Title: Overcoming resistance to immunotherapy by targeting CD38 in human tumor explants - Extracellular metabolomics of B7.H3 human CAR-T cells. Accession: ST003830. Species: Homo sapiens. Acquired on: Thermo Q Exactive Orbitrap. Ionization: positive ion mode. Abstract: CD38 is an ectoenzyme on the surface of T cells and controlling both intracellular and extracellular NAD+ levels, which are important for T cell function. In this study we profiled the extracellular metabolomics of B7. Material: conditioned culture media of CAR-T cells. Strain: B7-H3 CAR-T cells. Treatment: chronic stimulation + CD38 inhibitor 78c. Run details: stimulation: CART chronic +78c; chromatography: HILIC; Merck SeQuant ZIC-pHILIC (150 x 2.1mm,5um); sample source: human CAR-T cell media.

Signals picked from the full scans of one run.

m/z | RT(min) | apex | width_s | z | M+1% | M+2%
294.101 | 6.79 | 3.6e6 | 28 | 1 | 15 | 6
104.071 | 6.81 | 1.9e7 | 6 | - | - | -
104.071 | 6.88 | 3.0e7 | 5 | - | - | -
148.097 | 6.88 | 1.7e7 | 16 | 1 | 8 | 2
194.103 | 6.88 | 1.3e7 | 17 | 1 | 7 | 2
176.092 | 6.88 | 5.0e6 | 19 | 1 | 7 | -
132.102 | 6.92 | 7.3e7 | 5 | 1 | 7 | -
150.058 | 6.92 | 2.5e7 | 8 | - | - | -
114.066 | 6.92 | 1.4e7 | 5 | - | - | -
166.086 | 6.92 | 1.0e7 | 5 | 1 | 9 | -
309.127 | 6.92 | 7.1e6 | 5 | - | - | -
127.087 | 6.92 | 6.4e6 | 5 | - | - | -
112.087 | 6.92 | 3.7e6 | 5 | - | - | -
130.086 | 6.96 | 1.2e7 | 15 | 1 | 7 | -
335.106 | 7.00 | 8.6e6 | 13 | 1 | 17 | 2
186.087 | 7.00 | 7.5e6 | 9 | 1 | 7 | -
72.081 | 7.06 | 2.8e7 | 5 | - | - | -
130.050 | 7.06 | 1.4e7 | 7 | - | - | -
280.139 | 7.08 | 4.7e7 | 10 | 1 | 12 | 2
262.128 | 7.08 | 2.3e7 | 10 | 1 | 12 | 1
88.076 | 7.10 | 4.7e6 | 6 | 1 | 6 | -
130.050 | 7.12 | 2.5e7 | 6 | 1 | 6 | -
139.050 | 7.12 | 5.2e6 | 3 | 1 | 11 | -
230.114 | 7.13 | 6.4e7 | 7 | 1 | 9 | -
228.098 | 7.13 | 1.1e7 | 7 | 1 | 8 | -
229.118 | 7.13 | 7.1e6 | 9 | 1 | 6 | 85
261.144 | 7.13 | 6.5e6 | 7 | 1 | 13 | -
127.050 | 7.13 | 6.2e6 | 7 | 1 | 4 | -
256.093 | 7.13 | 6.1e6 | 8 | 1 | 10 | -
190.107 | 7.13 | 5.0e6 | 7 | 1 | 11 | -
73.084 | 7.13 | 4.6e6 | 13 | - | - | -
124.087 | 7.15 | 3.3e7 | 9 | 1 | 7 | -
118.086 | 7.17 | 5.5e8 | 7 | 1 | 0 | -
170.093 | 7.17 | 2.6e8 | 8 | 1 | 8 | -
157.061 | 7.17 | 6.0e6 | 6 | 1 | 7 | -
102.055 | 7.17 | 3.5e6 | 8 | - | - | -
72.081 | 7.19 | 8.9e7 | 11 | - | - | -
119.090 | 7.19 | 3.2e7 | 11 | 1 | 3 | -
124.100 | 7.19 | 2.4e7 | 11 | - | - | -
117.074 | 7.19 | 4.6e6 | 3 | - | - | -
182.048 | 7.19 | 4.1e6 | 8 | - | - | -
77.091 | 7.21 | 5.3e6 | 9 | - | - | -
118.082 | 7.21 | 4.2e6 | 11 | - | - | -
118.083 | 7.21 | 3.7e6 | 10 | - | - | -
217.082 | 7.23 | 9.2e6 | 9 | 1 | 10 | -
156.102 | 7.23 | 3.6e6 | 13 | 1 | 11 | -
278.123 | 7.25 | 1.2e8 | 10 | 1 | 13 | 1
120.066 | 7.25 | 8.1e7 | 13 | 1 | 5 | 1
260.113 | 7.25 | 3.5e7 | 10 | 1 | 12 | 1
102.055 | 7.25 | 5.9e6 | 5 | 1 | 7 | -
116.071 | 7.31 | 1.4e9 | 6 | - | - | -
102.055 | 7.31 | 5.9e6 | 8 | - | - | -
116.076 | 7.35 | 5.8e6 | 16 | - | - | -
116.037 | 7.35 | 4.1e6 | 10 | 1 | 9 | -
116.104 | 7.36 | 4.1e6 | 11 | - | - | -
158.093 | 7.38 | 1.6e7 | 9 | - | - | -
116.071 | 7.40 | 1.7e9 | 7 | 1 | 6 | -
122.084 | 7.40 | 8.0e7 | 17 | - | - | -
70.065 | 7.40 | 3.5e7 | 15 | 1 | 6 | -
117.068 | 7.40 | 5.9e6 | 17 | - | - | -
203.139 | 7.42 | 5.9e6 | 14 | 1 | 13 | -
158.092 | 7.46 | 1.5e7 | 8 | 1 | 7 | 5
116.104 | 7.48 | 3.6e6 | 17 | - | - | -
119.049 | 7.52 | 1.4e7 | 5 | - | - | -
189.123 | 7.52 | 7.3e6 | 12 | 1 | 10 | -
137.079 | 7.54 | 6.1e6 | 6 | - | - | -
122.081 | 7.56 | 2.2e7 | 6 | 1 | 5 | -
247.092 | 7.58 | 1.2e7 | 14 | - | - | -
121.065 | 7.58 | 4.5e6 | 6 | 1 | 9 | -
182.081 | 7.61 | 4.5e8 | 13 | 1 | 10 | -
136.076 | 7.61 | 1.3e8 | 13 | 1 | 9 | -
165.055 | 7.61 | 1.1e8 | 13 | 1 | 10 | 1
123.044 | 7.61 | 5.1e7 | 13 | 1 | 7 | -
256.093 | 7.61 | 3.8e7 | 17 | 1 | 12 | 1
119.049 | 7.61 | 2.8e7 | 12 | 1 | 8 | -
147.044 | 7.61 | 2.6e7 | 13 | 1 | 9 | -
145.100 | 7.61 | 8.6e6 | 12 | - | - | -
118.065 | 7.61 | 7.6e6 | 8 | 1 | 11 | -
174.085 | 7.61 | 7.5e6 | 14 | - | - | -
245.065 | 7.61 | 5.7e6 | 18 | 1 | 10 | -
117.074 | 7.63 | 1.5e7 | 7 | - | - | -
121.065 | 7.63 | 4.0e6 | 8 | 1 | 10 | -
170.092 | 7.65 | 1.0e8 | 15 | 1 | 7 | 1
192.108 | 7.65 | 3.8e7 | 13 | - | - | -
575.130 | 7.65 | 2.4e7 | 20 | 1 | 27 | 12
263.076 | 7.65 | 1.6e7 | 21 | - | - | -
229.155 | 7.65 | 1.3e7 | 14 | 1 | 12 | -
104.071 | 7.65 | 4.5e6 | 9 | - | - | -
182.073 | 7.65 | 4.0e6 | 12 | - | - | -
146.081 | 7.71 | 2.8e7 | 13 | 1 | 7 | -
128.071 | 7.71 | 4.3e6 | 14 | 1 | 9 | -
189.087 | 7.75 | 5.6e6 | 14 | - | - | -
344.134 | 7.79 | 3.7e7 | 24 | 1 | 17 | 3
326.123 | 7.79 | 9.4e6 | 24 | 1 | 15 | -
148.043 | 7.83 | 4.6e6 | 12 | 1 | 6 | 4
162.113 | 7.84 | 4.1e8 | 13 | 1 | 7 | 1
219.098 | 7.84 | 5.4e6 | 15 | 1 | 8 | -
160.133 | 7.86 | 9.3e6 | 8 | 1 | 8 | -
146.118 | 7.90 | 2.9e7 | 13 | 1 | 7 | -
263.124 | 7.90 | 2.3e7 | 15 | 1 | 11 | 2
233.113 | 7.90 | 6.3e6 | 14 | 1 | 10 | -
104.071 | 7.90 | 6.0e6 | 12 | - | - | -
132.102 | 7.92 | 2.5e7 | 41 | 1 | 6 | -
86.097 | 7.92 | 4.6e6 | 8 | - | - | -
134.081 | 7.94 | 3.5e6 | 14 | 1 | 9 | -
144.102 | 7.96 | 1.8e7 | 14 | 1 | 7 | -
217.082 | 7.98 | 7.3e6 | 28 | 1 | 9 | -
203.053 | 8.00 | 1.2e7 | 12 | 1 | 8 | -
234.077 | 8.00 | 4.4e6 | 23 | 1 | 9 | -
276.144 | 8.00 | 4.0e6 | 9 | 1 | 12 | -
391.102 | 8.02 | 3.1e7 | 12 | 1 | 13 | 3
274.103 | 8.02 | 2.5e7 | 18 | 1 | 11 | 4
390.106 | 8.02 | 7.9e6 | 12 | - | - | -
407.076 | 8.02 | 6.8e6 | 13 | 1 | 14 | 6
147.022 | 8.02 | 3.7e6 | 17 | - | - | -
175.108 | 8.04 | 1.6e8 | 15 | 1 | 8 | 1
386.146 | 8.04 | 1.9e7 | 13 | 1 | 16 | 3
180.087 | 8.04 | 7.6e6 | 17 | 1 | 7 | -
171.113 | 8.04 | 6.7e6 | 70 | 1 | 11 | -
279.101 | 8.04 | 5.7e6 | 10 | 1 | 11 | 4
385.150 | 8.04 | 4.1e6 | 12 | - | - | -
104.071 | 8.11 | 1.9e7 | 15 | 1 | 5 | -
148.097 | 8.11 | 1.6e7 | 16 | - | - | -
130.086 | 8.11 | 4.3e6 | 12 | 1 | 6 | -
297.094 | 8.11 | 3.9e6 | 10 | 1 | 9 | 11
306.058 | 8.15 | 5.4e6 | 12 | 1 | 8 | 9
229.082 | 8.17 | 4.3e6 | 10 | 1 | 8 | -
74.096 | 8.19 | 4.7e6 | 14 | 1 | 5 | -
256.082 | 8.21 | 5.4e6 | 16 | 1 | 14 | -
192.087 | 8.21 | 3.9e6 | 10 | 1 | 8 | -
249.108 | 8.23 | 3.3e7 | 9 | 1 | 9 | 1
328.106 | 8.23 | 1.6e7 | 12 | 1 | 11 | 4
311.036 | 8.23 | 4.7e6 | 17 | 1 | 10 | 8
202.082 | 8.27 | 9.0e6 | 14 | 1 | 9 | -
419.164 | 8.29 | 4.4e6 | 12 | 1 | 15 | -
166.053 | 8.31 | 2.2e8 | 14 | 1 | 6 | 5
149.027 | 8.31 | 2.5e7 | 13 | 1 | 6 | 4
274.092 | 8.32 | 2.0e7 | 13 | 1 | 11 | -
314.085 | 8.32 | 1.1e7 | 14 | 1 | 13 | 2
188.035 | 8.32 | 9.7e6 | 10 | 1 | 4 | 3
247.129 | 8.34 | 8.1e6 | 10 | 1 | 12 | -
172.067 | 8.34 | 5.4e6 | 12 | - | - | -
229.129 | 8.38 | 1.9e7 | 12 | 1 | 8 | 1
230.114 | 8.42 | 8.5e6 | 14 | 1 | 9 | -
214.071 | 8.44 | 1.3e7 | 10 | 1 | 9 | -
203.066 | 8.44 | 7.9e6 | 14 | 1 | 6 | -
187.071 | 8.44 | 7.1e6 | 10 | 1 | 8 | -
205.068 | 8.46 | 2.1e7 | 17 | 1 | 7 | -
168.077 | 8.46 | 1.1e7 | 13 | 1 | 8 | -
90.055 | 8.46 | 4.2e6 | 12 | 1 | 4 | -
174.087 | 8.48 | 4.3e7 | 14 | 1 | 7 | -
259.092 | 8.48 | 8.6e6 | 10 | 1 | 10 | -
132.066 | 8.50 | 5.6e6 | 13 | - | - | -
244.082 | 8.54 | 5.2e7 | 9 | 1 | 11 | 1
247.140 | 8.54 | 3.4e7 | 11 | 1 | 10 | -
217.082 | 8.54 | 1.4e7 | 8 | 1 | 9 | -
148.097 | 8.54 | 1.0e7 | 8 | 1 | 7 | -
155.045 | 8.54 | 8.6e6 | 9 | 1 | 7 | -
104.071 | 8.54 | 7.5e6 | 17 | - | - | -
277.103 | 8.54 | 5.3e6 | 14 | 1 | 13 | -
259.140 | 8.54 | 4.0e6 | 14 | 1 | 10 | -
212.095 | 8.55 | 8.8e7 | 10 | 1 | 7 | 5
194.102 | 8.55 | 8.0e7 | 17 | 1 | 7 | 1
176.092 | 8.55 | 4.3e7 | 13 | 1 | 7 | 1
229.118 | 8.55 | 1.7e7 | 54 | 1 | 10 | -
235.092 | 8.55 | 5.2e6 | 8 | 1 | 9 | -
114.091 | 8.55 | 3.9e6 | 40 | - | - | -
134.081 | 8.55 | 3.6e6 | 8 | - | - | -
282.118 | 8.57 | 4.7e7 | 9 | 1 | 11 | 2
264.108 | 8.57 | 2.5e7 | 9 | - | - | -
162.076 | 8.59 | 9.2e6 | 39 | 1 | 7 | -
342.120 | 8.59 | 8.1e6 | 6 | 1 | 12 | -
187.108 | 8.59 | 3.5e6 | 10 | 1 | 10 | -
205.118 | 8.61 | 4.5e6 | 10 | 1 | 11 | -
302.071 | 8.63 | 1.3e7 | 10 | 1 | 6 | 4
219.098 | 8.65 | 9.1e6 | 14 | 1 | 10 | -
319.077 | 8.65 | 7.1e6 | 11 | 1 | 14 | -
386.146 | 8.67 | 2.3e7 | 11 | 1 | 14 | 3
294.118 | 8.67 | 1.2e7 | 11 | 1 | 12 | 3
202.035 | 8.67 | 6.0e6 | 11 | 1 | 9 | -
385.150 | 8.67 | 5.9e6 | 11 | - | - | -
276.108 | 8.67 | 4.5e6 | 13 | 1 | 12 | -
158.118 | 8.77 | 4.6e6 | 13 | 1 | 9 | -
264.054 | 8.77 | 4.3e6 | 10 | 1 | 13 | -
713.067 | 8.78 | 2.3e7 | 16 | 1 | 8 | 77
709.073 | 8.78 | 9.9e6 | 17 | 1 | 8 | -
198.097 | 8.78 | 9.6e6 | 16 | 1 | 7 | -
180.087 | 8.78 | 7.7e6 | 22 | 1 | 8 | -
90.055 | 8.78 | 6.6e6 | 5 | - | - | -
499.057 | 8.78 | 6.2e6 | 17 | - | - | -
338.050 | 8.78 | 5.2e6 | 18 | - | - | -
122.071 | 8.78 | 5.1e6 | 5 | - | - | -
501.054 | 8.78 | 4.9e6 | 16 | - | - | -
444.057 | 8.78 | 4.6e6 | 17 | - | - | -
497.060 | 8.78 | 4.5e6 | 19 | - | - | -
711.070 | 8.80 | 1.8e7 | 18 | 1 | 9 | -
717.061 | 8.80 | 1.0e7 | 17 | - | - | -
203.053 | 8.80 | 6.3e6 | 9 | 1 | 7 | -
86.060 | 8.80 | 5.5e6 | 3 | - | - | -
446.054 | 8.80 | 5.1e6 | 18 | - | - | -
